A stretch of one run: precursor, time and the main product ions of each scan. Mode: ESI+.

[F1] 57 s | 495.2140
495.2137 (100)
455.2541 (36)
455.1674 (28)
449.2725 (1)
449.1496 (5)
443.3219 (1)
443.2529 (5)
443.1103 (1)
435.1599 (4)
426.3417 (1)
426.1526 (1)
409.3102 (1)
393.0866 (5)
381.1122 (3)
365.1350 (2)
337.0229 (2)
260.9885 (1)
251.1250 (1)

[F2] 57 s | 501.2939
501.2932 (13)
495.2813 (1)
495.2136 (100)
484.3520 (1)
455.2542 (20)
455.1695 (18)
449.1505 (3)
443.2538 (2)
435.1534 (4)
393.0846 (3)
337.0205 (2)
119.0844 (1)
59.0624 (3)

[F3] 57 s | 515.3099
515.3111 (100)
513.6898 (2)
501.3730 (3)
501.2951 (14)
495.3456 (1)
495.2131 (69)
484.3516 (1)
455.2542 (13)
455.1683 (12)
449.1666 (1)
449.1463 (2)
443.2451 (1)
435.1696 (2)
435.1496 (2)
419.1848 (1)
393.0894 (2)
119.0868 (1)
59.0623 (31)

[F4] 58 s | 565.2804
565.2805 (50)
515.4027 (2)
515.3109 (100)
515.1775 (1)
509.2185 (6)
501.3689 (2)
501.2935 (8)
501.2085 (1)
497.2895 (1)
495.2132 (47)
455.2572 (8)
455.1687 (7)
449.1524 (2)
435.1524 (2)
393.0844 (2)
59.0624 (6)

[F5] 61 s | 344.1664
327.2553 (9)
327.2099 (11)
327.0786 (100)
327.0135 (8)
309.2389 (10)
303.1480 (6)
295.2262 (25)
277.2137 (6)
267.2317 (7)
251.0355 (7)
233.0315 (6)
228.1018 (4)
174.9936 (9)
164.0789 (66)
163.0742 (55)
152.0626 (7)
106.0362 (5)
105.0320 (6)

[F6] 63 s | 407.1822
401.3829 (10)
401.3588 (6)
401.3346 (8)
401.2884 (27)
401.2590 (36)
401.2120 (100)
384.1871 (9)
372.3138 (58)
372.2043 (16)
351.0986 (28)
337.1779 (10)
234.1199 (13)
233.1148 (10)
188.1159 (16)
187.1111 (17)
159.1176 (7)
133.0632 (13)
129.1005 (9)

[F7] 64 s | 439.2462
371.2896 (6)
371.2576 (11)
371.1975 (59)
371.1723 (4)
305.1696 (5)
274.2714 (5)
268.2657 (15)
261.1132 (18)
256.2580 (8)
203.1413 (4)
185.1299 (9)
159.1184 (4)
157.1031 (9)
145.1007 (8)
142.0862 (4)
133.0632 (13)
119.0855 (100)
117.0724 (4)

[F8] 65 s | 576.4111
576.4090 (31)
568.3422 (100)
559.3857 (6)
550.3351 (5)
503.2362 (4)
277.2146 (2)
184.0731 (57)
133.0845 (2)
124.9987 (2)

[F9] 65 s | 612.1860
612.1880 (7)
595.1676 (10)
576.4091 (56)
568.3415 (100)
559.3822 (15)
550.3286 (3)
539.0958 (3)
520.2690 (2)
503.2333 (3)
447.2642 (3)
335.1752 (2)
321.2396 (1)
279.1150 (2)
277.2156 (4)
274.2718 (2)
233.1888 (2)
223.0486 (2)
184.0721 (18)

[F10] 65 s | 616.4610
616.4645 (56)
612.1860 (8)
599.4343 (7)
595.1655 (10)
595.1430 (4)
576.4109 (46)
568.3387 (100)
559.3869 (13)
550.3336 (4)
539.1016 (5)
503.2366 (3)
459.2813 (3)
335.1812 (2)
279.1140 (4)
274.2721 (5)
184.0734 (7)
177.1115 (3)
133.0862 (4)

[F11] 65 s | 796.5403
796.5434 (91)
779.5214 (9)
616.4652 (100)
616.3614 (3)
616.2411 (6)
616.2144 (3)
616.1735 (11)
612.1810 (5)
599.4326 (14)
595.1606 (14)
576.4108 (34)
568.3427 (65)
559.3903 (7)
459.2758 (5)
453.3579 (3)
274.2744 (4)
177.1136 (3)
133.0853 (4)

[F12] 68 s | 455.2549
455.2560 (40)
427.3461 (6)
427.2849 (5)
427.2382 (42)
427.1429 (7)
386.2102 (27)
369.1926 (13)
366.2610 (15)
335.1264 (33)
321.2368 (13)
317.1191 (8)
313.1213 (42)
301.1419 (5)
219.1353 (9)
215.1397 (10)
173.1320 (7)
159.0778 (7)
59.0624 (100)

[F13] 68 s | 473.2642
473.2645 (100)
455.2512 (17)
455.1673 (16)
427.3127 (1)
427.2866 (1)
427.2405 (8)
386.2308 (1)
386.2114 (2)
369.2133 (2)
369.1949 (2)
366.2619 (2)
335.1274 (6)
321.2386 (2)
317.1101 (1)
313.1232 (8)
219.1390 (1)
215.1403 (2)
59.0626 (49)

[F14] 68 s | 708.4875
708.4907 (30)
691.4659 (2)
473.3419 (18)
473.2638 (100)
455.3441 (2)
455.2897 (1)
455.2543 (5)
455.2304 (2)
455.1631 (10)
427.2337 (7)
386.2220 (1)
369.1837 (2)
366.2631 (2)
335.1222 (3)
317.1124 (2)
313.1186 (4)
233.1928 (1)
133.0842 (1)

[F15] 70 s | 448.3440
448.3415 (100)
399.3280 (3)
399.2487 (22)
397.1993 (20)
317.1155 (2)
299.1625 (5)
265.1332 (1)
263.1257 (3)
207.0997 (3)
199.0715 (3)
157.0491 (1)
147.1152 (1)
144.1008 (1)
133.1010 (1)
121.0991 (1)
119.0848 (1)
85.0286 (3)
60.0825 (1)

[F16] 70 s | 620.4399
603.4139 (8)
603.3722 (2)
544.4058 (5)
544.3378 (91)
526.2875 (80)
526.1810 (2)
508.2868 (3)
488.3632 (3)
488.3424 (2)
457.2798 (3)
448.3443 (18)
415.2064 (4)
397.1988 (3)
385.2714 (100)
277.2139 (3)
184.0726 (60)
177.1123 (3)
133.0837 (5)

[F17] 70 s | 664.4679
620.4343 (100)
620.2206 (3)
603.4104 (20)
544.3416 (69)
526.2943 (64)
491.2810 (5)
488.3429 (3)
471.3375 (6)
456.2915 (3)
448.3400 (16)
385.2723 (76)
321.2425 (4)
277.2139 (6)
233.1898 (4)
209.1165 (3)
184.0730 (26)
177.1098 (3)
133.0850 (5)

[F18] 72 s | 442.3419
442.3470 (29)
425.3160 (14)
398.3261 (13)
398.1996 (100)
391.2753 (3)
391.1938 (3)
354.2500 (3)
264.1325 (12)
263.1287 (8)
208.1050 (10)
207.1013 (9)
175.1354 (3)
136.0845 (5)
135.0792 (9)
134.0680 (3)
133.0635 (7)
119.0857 (3)
59.0622 (4)

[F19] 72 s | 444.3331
444.3356 (50)
442.3496 (61)
427.3058 (34)
427.2155 (5)
425.3087 (22)
398.3241 (26)
398.2043 (100)
391.1885 (6)
381.2181 (5)
315.1784 (27)
264.1296 (14)
263.1276 (15)
208.1033 (9)
207.1019 (10)
165.0904 (7)
133.0876 (7)
121.0645 (7)
119.0844 (5)

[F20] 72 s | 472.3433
472.3405 (100)
455.2412 (13)
444.3365 (25)
442.3489 (18)
442.3055 (2)
427.3069 (18)
425.3102 (6)
398.3248 (6)
398.2067 (28)
381.2169 (2)
337.2267 (2)
315.1789 (12)
264.1299 (2)
207.1006 (2)
165.0910 (3)
144.1002 (2)
131.0880 (2)
119.0852 (16)

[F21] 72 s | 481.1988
481.1994 (53)
479.6754 (1)
472.3413 (100)
472.2782 (3)
472.1660 (2)
472.1073 (1)
455.2394 (15)
444.3284 (10)
442.3491 (8)
427.3060 (10)
425.3016 (3)
398.3282 (3)
398.2022 (16)
391.2776 (2)
315.1755 (6)
263.1253 (3)
207.0997 (1)
119.0861 (1)

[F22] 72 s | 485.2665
481.2841 (2)
481.1979 (95)
472.3411 (100)
472.2628 (2)
472.1745 (2)
468.3633 (3)
455.2435 (12)
444.3342 (11)
442.3425 (7)
427.2964 (10)
398.3154 (4)
398.1999 (15)
397.2035 (2)
315.1820 (7)
159.1121 (2)
88.1132 (2)
71.0614 (3)
59.0625 (4)

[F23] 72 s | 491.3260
491.3222 (100)
485.3874 (6)
485.3387 (4)
485.2968 (3)
485.2545 (3)
485.2113 (3)
481.1984 (55)
472.3368 (69)
472.1579 (3)
455.2390 (5)
444.3320 (6)
442.3517 (7)
427.3067 (5)
398.3419 (2)
398.3208 (2)
398.2068 (8)
315.1810 (5)
184.0723 (22)

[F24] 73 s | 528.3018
528.2986 (18)
491.3220 (100)
491.2556 (5)
485.3916 (2)
485.3650 (3)
485.2684 (4)
481.1931 (33)
472.3429 (36)
455.2437 (5)
444.3384 (3)
442.3503 (2)
427.2996 (3)
398.2069 (4)
387.2766 (20)
386.2760 (5)
385.2762 (4)
315.1819 (3)
184.0721 (23)

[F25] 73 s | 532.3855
528.3978 (8)
528.2952 (35)
515.3583 (26)
491.3245 (100)
485.3231 (4)
481.1960 (30)
472.3399 (36)
455.2433 (6)
403.2350 (8)
387.2819 (34)
386.2741 (10)
385.2777 (8)
277.2223 (5)
233.1901 (4)
184.0724 (12)
177.1110 (4)
165.0888 (4)
133.0851 (8)

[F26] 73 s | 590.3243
590.3212 (100)
579.3044 (18)
573.4094 (5)
562.2786 (5)
555.2991 (5)
532.3837 (38)
531.2474 (31)
528.2951 (14)
515.3631 (13)
491.3237 (33)
481.1916 (11)
472.3456 (12)
452.1695 (5)
407.2548 (9)
387.2795 (12)
301.1422 (59)
277.2141 (6)
146.9810 (11)

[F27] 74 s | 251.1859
249.1911 (7)
249.1758 (4)
249.1112 (11)
233.1861 (8)
233.1154 (5)
191.1781 (6)
177.0517 (4)
160.0964 (3)
151.0709 (7)
149.0368 (8)
149.0230 (14)
143.0851 (7)
137.1296 (6)
135.1220 (8)
135.0758 (6)
133.0646 (100)
121.0276 (4)
59.0523 (15)

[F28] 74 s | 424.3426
424.3369 (100)
352.3014 (6)
352.2459 (13)
351.0983 (3)
335.2772 (20)
309.2777 (2)
309.1981 (4)
273.1804 (22)
272.2591 (9)
255.1753 (14)
240.1550 (6)
239.1468 (3)
231.0996 (6)
225.1294 (4)
212.1604 (2)
195.1233 (6)
133.0856 (2)
85.0298 (5)

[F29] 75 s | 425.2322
425.2321 (19)
407.3416 (7)
352.3083 (8)
352.2524 (7)
352.2289 (13)
335.2768 (60)
309.2519 (8)
309.2197 (10)
291.1585 (29)
273.1793 (56)
272.2596 (21)
255.1722 (20)
239.1472 (13)
195.1215 (10)
159.1153 (8)
141.0908 (14)
135.0796 (11)
133.0633 (100)

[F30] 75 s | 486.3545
486.3567 (24)
425.3457 (52)
425.2616 (12)
425.2287 (6)
425.1452 (13)
424.3400 (100)
352.3191 (4)
352.2300 (5)
352.1024 (5)
335.2734 (13)
309.2440 (4)
291.1638 (9)
273.1815 (16)
249.1186 (4)
195.1217 (4)
159.1161 (7)
133.0645 (28)
88.1134 (21)

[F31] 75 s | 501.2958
501.2977 (87)
486.3700 (12)
486.3481 (10)
486.2697 (5)
484.3580 (5)
425.3477 (30)
425.2413 (13)
425.1520 (14)
424.3449 (72)
424.2811 (5)
352.3116 (8)
352.2341 (6)
335.2771 (10)
291.1709 (5)
291.1535 (5)
273.1801 (10)
239.1432 (6)
59.0626 (100)

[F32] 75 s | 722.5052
722.5063 (47)
705.4802 (5)
568.3400 (100)
550.3323 (6)
529.3268 (4)
501.2996 (4)
424.3427 (1)
291.2301 (2)
184.0726 (34)
133.0849 (2)

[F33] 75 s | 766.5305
766.5328 (100)
764.0659 (1)
749.5081 (6)
722.5056 (86)
705.4808 (10)
568.3385 (94)
568.2384 (1)
550.3303 (6)
529.3278 (3)
501.2910 (3)
335.2563 (2)
291.2311 (5)
247.2045 (3)
221.1355 (1)
184.0727 (9)
177.1104 (4)
175.0941 (1)
133.0841 (5)

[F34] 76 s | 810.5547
810.5577 (95)
793.5417 (4)
793.5067 (3)
766.5340 (100)
749.5020 (10)
722.5047 (52)
705.4837 (6)
568.3395 (48)
550.3337 (3)
529.3361 (1)
501.2980 (2)
335.2615 (2)
317.2430 (1)
291.2304 (6)
247.2069 (3)
184.0732 (3)
177.1113 (3)
133.0844 (4)

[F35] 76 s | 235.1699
235.1699 (100)
218.1075 (7)
191.1814 (7)
179.1042 (28)
95.0507 (5)
57.0719 (36)

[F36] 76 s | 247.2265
235.1699 (100)
235.1445 (9)
220.1188 (22)
218.1074 (16)
179.1030 (33)
170.0832 (2)
165.0680 (7)
135.0387 (4)
132.0863 (9)
89.0586 (7)
75.0487 (6)
71.0870 (3)
57.0716 (1)

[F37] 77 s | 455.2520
455.2505 (16)
431.3214 (4)
431.2809 (4)
431.2537 (5)
431.1747 (100)
383.3302 (28)
383.2182 (3)
375.1125 (19)
335.1776 (4)
319.0470 (5)
301.1443 (6)
279.1779 (3)
279.1125 (7)
271.2020 (3)
223.0509 (12)
215.1441 (3)
119.0863 (10)
59.0620 (16)

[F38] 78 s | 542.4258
542.4246 (95)
525.3942 (7)
520.3390 (100)
503.2527 (8)
455.2553 (10)
455.1687 (13)
431.1735 (46)
425.2299 (8)
383.3335 (12)
371.2251 (22)
309.1688 (12)
291.1554 (15)
249.1123 (59)
231.1005 (15)
184.0734 (59)
177.1128 (7)
133.0847 (17)
88.1127 (9)

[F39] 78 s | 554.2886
554.2910 (58)
542.4270 (100)
542.3357 (26)
542.2976 (6)
542.2130 (8)
525.3991 (7)
520.3414 (55)
503.2737 (7)
460.2723 (10)
455.1718 (7)
431.1734 (29)
425.2341 (9)
413.2661 (66)
383.3254 (9)
371.2276 (27)
249.1115 (32)
184.0720 (24)
133.0852 (9)

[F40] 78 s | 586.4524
586.4448 (100)
569.4301 (8)
554.4110 (11)
554.3325 (7)
554.2861 (48)
542.4265 (68)
542.3363 (16)
525.3907 (11)
520.3365 (50)
455.1681 (8)
431.1780 (22)
415.2464 (18)
413.2682 (87)
371.2247 (17)
249.1112 (20)
184.0723 (10)
177.1113 (11)
133.0869 (15)

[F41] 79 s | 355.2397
355.2444 (2)
332.3292 (100)
332.2668 (2)
332.2092 (5)
332.1547 (2)
319.2265 (4)
319.1656 (12)
319.1160 (9)
315.2531 (3)
297.2405 (3)
240.2632 (7)
221.1098 (2)
212.2331 (4)
149.1388 (2)
149.0583 (5)
149.0216 (1)
119.0862 (3)
59.0626 (20)

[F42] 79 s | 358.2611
355.2347 (14)
341.2726 (6)
341.0931 (20)
332.3300 (100)
319.1657 (15)
309.2033 (84)
281.2109 (30)
274.9710 (6)
253.1420 (19)
240.2689 (9)
221.1130 (17)
193.1182 (12)
175.1110 (5)
173.1292 (11)
165.0531 (6)
145.0986 (6)
133.1006 (5)
133.0638 (14)

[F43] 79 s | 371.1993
371.1984 (100)
358.3669 (34)
358.2537 (1)
341.0917 (3)
332.3319 (9)
319.1667 (1)
309.2059 (12)
281.2097 (4)
253.1417 (2)
221.1152 (2)
215.0816 (11)
211.0518 (1)
193.1204 (2)
159.0195 (22)
147.1160 (2)
83.0498 (1)
59.0623 (2)
57.0728 (1)

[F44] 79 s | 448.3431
448.3427 (49)
431.1736 (45)
375.1094 (7)
371.1976 (100)
358.3673 (17)
358.2574 (2)
335.1786 (2)
332.3326 (5)
319.0475 (3)
309.2070 (4)
281.2142 (2)
279.1152 (2)
223.0469 (3)
215.0813 (10)
211.0485 (2)
159.0199 (19)
147.1136 (3)
85.0272 (2)

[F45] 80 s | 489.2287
489.2296 (43)
472.2806 (23)
449.3438 (56)
449.1837 (68)
448.3413 (100)
432.1780 (42)
431.1734 (94)
417.1584 (9)
416.2136 (16)
376.1194 (9)
375.1147 (17)
371.1965 (92)
358.3615 (12)
243.0181 (26)
223.0513 (7)
120.0882 (12)
119.0856 (20)
59.0630 (51)

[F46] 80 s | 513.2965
513.2944 (48)
489.3053 (34)
489.2284 (63)
472.2780 (25)
449.3428 (60)
449.2926 (12)
449.1846 (63)
448.3428 (100)
432.1845 (21)
432.1660 (14)
431.1775 (66)
416.2124 (22)
415.1991 (12)
375.1124 (18)
371.1955 (85)
358.3614 (12)
243.0159 (24)
59.0615 (26)

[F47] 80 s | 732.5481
732.5456 (100)
715.5193 (1)
610.3489 (35)
547.3320 (13)
544.4207 (1)
544.3375 (6)
527.2974 (1)
526.2913 (16)
508.3011 (1)
508.2737 (1)
448.3395 (1)
431.1754 (1)
385.2728 (7)
221.1397 (1)
184.0729 (21)
177.1110 (4)
133.0847 (6)
89.0605 (1)

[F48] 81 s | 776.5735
776.5697 (72)
732.5452 (100)
732.4407 (1)
730.2256 (1)
715.5223 (2)
610.3434 (23)
591.3574 (8)
547.3286 (19)
544.3419 (2)
526.2933 (9)
385.2708 (4)
221.1355 (2)
184.0720 (4)
177.1117 (5)
133.0846 (7)

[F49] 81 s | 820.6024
820.5995 (76)
803.5677 (2)
776.5721 (100)
759.5436 (2)
732.5448 (81)
715.5311 (2)
635.3818 (5)
610.3502 (11)
591.3608 (13)
547.3285 (12)
544.3446 (2)
526.2922 (6)
397.2371 (1)
385.2734 (2)
309.1887 (1)
221.1386 (1)
177.1130 (5)
133.0851 (5)

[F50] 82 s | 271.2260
271.2221 (28)
254.1657 (100)
239.1898 (39)
227.1921 (63)
227.1528 (50)
227.0858 (13)
191.1762 (58)
187.1646 (34)
169.0875 (22)
167.1203 (22)
158.0739 (42)
141.0602 (20)
133.0994 (29)
127.0906 (28)
121.1025 (37)
119.0820 (37)
69.0674 (28)
57.0742 (66)

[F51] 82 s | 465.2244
465.2194 (100)
463.7032 (8)
448.1908 (4)
448.1714 (22)
405.1827 (17)
405.1472 (13)
392.1159 (14)
271.2286 (15)
271.1736 (6)
271.1522 (37)
271.1353 (6)
257.2012 (8)
253.1350 (5)
227.2156 (11)
227.1894 (4)
227.1549 (7)
171.1456 (10)
59.0629 (8)

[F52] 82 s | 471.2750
465.3221 (11)
465.3061 (17)
465.2730 (6)
465.2253 (100)
454.3101 (7)
448.1699 (56)
405.1964 (8)
405.1622 (29)
392.1092 (8)
301.1352 (7)
271.2224 (7)
271.1462 (32)
257.2205 (12)
236.1410 (5)
227.2258 (5)
223.0604 (6)
119.0868 (53)
59.0635 (21)

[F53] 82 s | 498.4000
498.3944 (28)
496.3373 (100)
488.3624 (3)
488.2997 (7)
481.3741 (7)
471.2770 (14)
471.1766 (3)
471.1398 (2)
465.2215 (10)
415.2096 (12)
405.1613 (4)
391.3442 (3)
327.2021 (14)
281.1397 (2)
184.0729 (91)
177.1105 (3)
133.0857 (9)
125.0010 (2)

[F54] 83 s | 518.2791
498.3990 (54)
498.3552 (8)
498.3310 (10)
496.3429 (100)
488.2999 (7)
481.3761 (17)
478.3274 (7)
471.2803 (20)
465.2250 (6)
441.3218 (7)
415.2137 (13)
405.1680 (6)
381.3019 (13)
327.2002 (20)
184.0732 (59)
159.0645 (16)
146.9819 (5)
88.1126 (19)

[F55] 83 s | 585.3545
585.3533 (41)
546.3986 (100)
529.3757 (33)
518.3375 (4)
518.3115 (2)
498.4031 (9)
496.3428 (12)
481.3752 (3)
415.2145 (3)
403.2327 (9)
335.2605 (3)
327.2017 (3)
291.2292 (5)
247.2095 (4)
184.0717 (8)
171.1479 (2)
113.0958 (3)
59.0621 (6)

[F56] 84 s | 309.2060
291.2668 (2)
281.1621 (5)
281.1373 (2)
279.1570 (7)
279.0910 (2)
249.1259 (2)
231.0975 (2)
225.0932 (2)
207.0945 (3)
207.0865 (3)
205.0835 (5)
151.0267 (35)
150.0265 (26)
149.0228 (100)
133.0631 (4)
123.0381 (2)
119.0850 (2)
59.0525 (3)

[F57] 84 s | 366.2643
366.2655 (11)
349.2984 (5)
309.2717 (2)
309.2215 (2)
281.2171 (2)
281.1691 (3)
279.1559 (3)
279.0974 (2)
221.1004 (2)
207.0923 (2)
205.0863 (2)
195.1224 (6)
151.0282 (10)
150.0265 (8)
149.0230 (22)
133.0845 (3)
133.0640 (2)
88.1127 (100)

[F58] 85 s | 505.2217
505.2237 (6)
502.3702 (100)
502.2964 (13)
485.3501 (51)
485.2961 (4)
410.3463 (11)
393.3256 (8)
366.2617 (7)
361.2765 (5)
359.2066 (20)
349.2903 (4)
291.2306 (12)
247.2023 (5)
239.1462 (6)
177.1090 (4)
165.0900 (5)
133.0864 (4)
59.0623 (8)

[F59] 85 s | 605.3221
605.3210 (81)
564.3610 (9)
564.3075 (26)
564.2802 (21)
564.1896 (21)
547.2667 (100)
527.3113 (10)
527.1823 (11)
505.3292 (9)
505.2221 (14)
502.3771 (59)
502.3073 (11)
485.3475 (40)
413.1995 (20)
279.1235 (16)
133.0641 (12)
119.0852 (9)
59.0631 (16)

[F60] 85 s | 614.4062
614.4103 (24)
605.4181 (100)
605.3196 (48)
564.3663 (9)
564.2938 (24)
564.1924 (11)
547.2693 (47)
545.3146 (6)
527.3011 (10)
505.3349 (4)
505.2591 (4)
505.2121 (6)
502.3760 (19)
502.3212 (4)
485.3407 (16)
413.1989 (5)
359.2147 (4)
279.1230 (7)

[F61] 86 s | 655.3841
655.3824 (100)
614.4680 (9)
614.3918 (32)
605.4226 (98)
605.3274 (48)
564.3608 (6)
564.2921 (13)
564.1774 (6)
547.2661 (38)
545.3198 (7)
527.2983 (8)
502.3774 (18)
502.2958 (6)
485.3528 (14)
413.1972 (6)
377.1666 (14)
336.1321 (8)
335.1174 (6)

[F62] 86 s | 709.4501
709.4495 (100)
655.3806 (65)
655.3077 (3)
614.4108 (13)
614.3594 (3)
605.4218 (28)
605.3270 (18)
564.3711 (3)
564.2955 (4)
564.1806 (3)
547.2686 (14)
527.3063 (2)
527.1725 (2)
502.3726 (7)
485.3615 (2)
413.1951 (2)
377.1714 (8)
301.1410 (4)

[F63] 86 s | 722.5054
722.5045 (30)
709.4483 (100)
705.4813 (4)
655.3789 (38)
614.4104 (5)
614.3368 (1)
605.4211 (16)
605.3247 (7)
564.2833 (2)
564.1990 (2)
547.2739 (7)
527.2996 (2)
502.3760 (3)
485.3534 (1)
377.1728 (2)
377.1557 (1)
177.1133 (1)
133.0860 (1)

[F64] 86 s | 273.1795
256.2318 (10)
207.0071 (4)
206.9837 (3)
205.1764 (5)
185.1269 (5)
159.1205 (3)
159.1130 (1)
157.0973 (1)
149.0238 (100)
143.0746 (3)
143.0639 (2)
131.0887 (2)
123.0805 (2)
121.1065 (3)
115.0796 (5)
69.0738 (1)
62.0646 (3)

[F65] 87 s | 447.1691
447.1683 (33)
431.2738 (4)
431.1768 (59)
400.3429 (100)
391.1147 (3)
375.1146 (7)
345.1966 (4)
341.2685 (6)
335.1766 (3)
319.0539 (3)
303.1862 (4)
301.1410 (6)
285.1740 (5)
279.1147 (3)
271.2000 (2)
243.0198 (3)
223.0506 (7)
147.1166 (2)

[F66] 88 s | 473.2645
473.2653 (100)
447.3426 (3)
447.2905 (6)
447.1736 (39)
431.2637 (5)
431.1754 (43)
400.3426 (90)
391.1127 (5)
375.1073 (6)
345.2000 (4)
341.2637 (4)
303.1855 (11)
301.1447 (5)
285.1765 (6)
279.1170 (5)
259.0194 (4)
223.0518 (6)
59.0628 (56)

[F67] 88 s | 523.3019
523.3067 (80)
473.3488 (5)
473.2630 (100)
463.3105 (3)
447.4086 (2)
447.1690 (30)
431.1787 (26)
400.3417 (56)
391.1069 (4)
375.1166 (3)
341.2703 (3)
335.1775 (2)
303.1818 (7)
285.1718 (3)
279.1153 (2)
273.1810 (6)
223.0517 (4)
184.0735 (10)

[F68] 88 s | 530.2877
523.3083 (100)
523.2448 (12)
473.3377 (4)
473.2662 (64)
447.3030 (2)
447.1710 (21)
431.2769 (2)
431.1756 (21)
400.3871 (3)
400.3439 (34)
391.1087 (3)
389.2712 (12)
375.1229 (3)
341.2669 (3)
303.1855 (6)
273.1802 (10)
203.1775 (2)
184.0723 (12)

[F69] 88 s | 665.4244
665.4251 (88)
634.4507 (45)
634.3591 (3)
617.4257 (8)
600.4717 (100)
583.4368 (3)
523.3112 (4)
518.3261 (1)
491.2865 (1)
415.2555 (25)
371.2293 (2)
327.2039 (2)
291.2426 (2)
291.2296 (1)
283.1725 (1)
247.2034 (1)
189.1260 (1)
177.1115 (2)

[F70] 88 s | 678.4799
678.4813 (18)
665.4266 (100)
661.4485 (3)
634.4565 (25)
634.3736 (3)
617.4269 (6)
600.4680 (59)
600.3646 (1)
583.4346 (3)
523.3046 (2)
473.2608 (1)
415.2535 (11)
339.1969 (1)
291.2351 (1)
133.0835 (1)

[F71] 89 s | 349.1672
349.1720 (6)
326.1906 (2)
317.2405 (2)
317.1817 (2)
317.1144 (42)
314.3405 (100)
314.2802 (6)
314.1575 (3)
303.1849 (11)
297.2435 (5)
289.2899 (1)
289.2112 (2)
289.1571 (5)
285.1710 (10)
279.2390 (3)
273.1806 (5)
267.1555 (2)
246.2380 (2)

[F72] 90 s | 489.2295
489.2269 (10)
472.2800 (4)
458.3459 (62)
441.3188 (55)
416.2180 (6)
402.3924 (33)
402.3486 (14)
358.3648 (100)
349.2716 (5)
335.2522 (4)
317.1202 (5)
315.1787 (34)
314.3440 (8)
291.2265 (7)
247.2005 (6)
209.1158 (4)
165.0896 (7)
59.0629 (5)

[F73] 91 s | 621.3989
621.3965 (74)
556.4417 (100)
556.3535 (1)
556.2847 (1)
539.4154 (6)
534.4144 (2)
534.3630 (1)
534.2941 (5)
522.3564 (4)
371.2272 (40)
327.2022 (2)
283.1743 (2)
221.1405 (1)
177.1120 (5)
133.0853 (4)

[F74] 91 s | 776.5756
776.5731 (48)
759.5483 (1)
732.5490 (100)
715.5181 (2)
621.3951 (25)
591.3552 (5)
556.4412 (14)
547.3291 (20)
503.2988 (1)
371.2257 (3)
221.1367 (1)
177.1123 (4)
133.0850 (5)

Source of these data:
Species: Mus musculus
Method: QTOF positive mode
Material: retinal tissue
Sex: male
Genotype: ABCA1/ABCG1 double knockout, RPE specific (Tyrosinase Cre)
Time: 1 year old
Project: Metabolomics Workbench ST000681 - GNPS - Retinal tissue knockout to study efflux of cholesterol (AGCA1/G1 double KO - TY and LysM cre)
MassIVE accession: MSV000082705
